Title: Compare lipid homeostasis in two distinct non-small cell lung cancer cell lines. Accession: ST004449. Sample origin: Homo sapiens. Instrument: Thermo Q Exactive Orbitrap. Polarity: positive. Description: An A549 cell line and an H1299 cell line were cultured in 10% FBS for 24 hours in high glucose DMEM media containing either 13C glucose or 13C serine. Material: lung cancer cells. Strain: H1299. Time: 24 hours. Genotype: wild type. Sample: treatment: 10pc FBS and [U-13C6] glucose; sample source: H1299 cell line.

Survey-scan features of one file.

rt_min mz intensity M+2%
12.39 695.5321 1.5e6 -
12.39 651.5341 1.2e6 26
12.39 828.5535 1.0e6 -
12.39 911.5665 4.8e5 -
12.39 666.5837 4.1e5 55
12.39 664.5772 3.6e5 -
12.39 906.6798 3.0e5 86
12.40 880.6851 2.5e6 -
12.40 886.7052 2.2e6 64
12.40 702.5553 2.0e6 -
12.40 700.5487 2.0e6 -
12.40 654.5437 1.5e6 27
12.40 704.5622 1.5e6 -
12.40 705.5655 1.3e6 63
12.40 696.5354 1.1e6 -
12.40 850.6341 8.4e5 -
12.40 794.5533 6.6e5 -
12.40 832.5693 6.5e5 -
12.40 931.6005 5.9e5 -
12.40 928.5904 4.7e5 39
12.40 665.5806 3.7e5 -
12.40 662.5707 2.9e5 -
12.40 916.5883 2.9e5 -
12.40 663.5741 2.6e5 -
12.40 844.6139 2.5e6 15
12.40 520.5084 2.0e6 9
12.40 703.5589 1.7e6 -
12.40 878.6784 1.7e6 -
12.40 856.6542 1.5e6 22
12.40 698.5421 1.4e6 -
12.40 699.5456 1.2e6 -
12.40 873.6617 1.1e6 -
12.40 538.5189 8.8e5 -
12.40 890.7184 8.3e5 64
12.40 894.7320 4.9e5 83
12.40 864.6797 4.9e5 86
12.40 867.6413 3.6e5 -
12.40 805.6000 3.2e5 -
12.40 860.6680 2.7e5 -
12.40 863.6773 2.6e5 -
